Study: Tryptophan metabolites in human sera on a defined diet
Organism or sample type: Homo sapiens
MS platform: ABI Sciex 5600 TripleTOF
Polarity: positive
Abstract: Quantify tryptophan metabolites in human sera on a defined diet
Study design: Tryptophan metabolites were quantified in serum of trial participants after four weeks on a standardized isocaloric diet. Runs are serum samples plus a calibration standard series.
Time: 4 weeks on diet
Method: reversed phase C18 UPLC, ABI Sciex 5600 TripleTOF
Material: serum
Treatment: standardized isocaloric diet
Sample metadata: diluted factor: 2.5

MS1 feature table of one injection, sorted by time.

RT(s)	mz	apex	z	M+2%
971	385.228	2.0e2	-	-
971	333.327	1.7e2	-	-
971	172.150	1.4e2	-	-
971	425.300	1.2e2	-	-
971	401.390	1.2e2	-	-
971	284.327	1.0e2	-	-
973	242.239	6.4e2	-	-
973	268.295	4.8e2	-	-
973	423.321	3.8e2	-	-
973	264.224	3.1e2	-	-
973	225.210	1.8e2	-	-
973	488.404	1.6e2	-	-
973	220.136	1.3e2	-	-
973	372.148	1.2e2	-	-
973	311.218	1.1e2	-	-
973	343.237	1.0e2	-	-
973	291.191	8.4e1	-	-
975	193.179	1.0e3	-	-
975	198.206	9.6e2	-	-
975	354.297	5.8e2	-	-
975	340.325	5.5e2	-	-
975	374.349	5.5e2	-	-
975	163.164	4.6e2	-	-
975	355.304	2.6e2	-	-
975	61.044	2.1e2	-	-
975	425.413	1.5e2	-	-
975	475.368	1.5e2	-	-
975	399.818	1.1e2	-	-
975	115.974	1.0e2	-	-
975	229.169	9.8e1	-	-
975	218.136	8.6e1	-	-
978	431.405	8.6e2	1	-
978	404.409	6.2e2	-	-
978	352.363	4.7e2	-	-
978	493.389	2.8e2	-	-
978	477.452	2.2e2	-	-
978	413.389	2.2e2	-	-
978	476.371	1.8e2	-	-
978	420.375	1.8e2	-	-
978	451.388	1.7e2	-	-
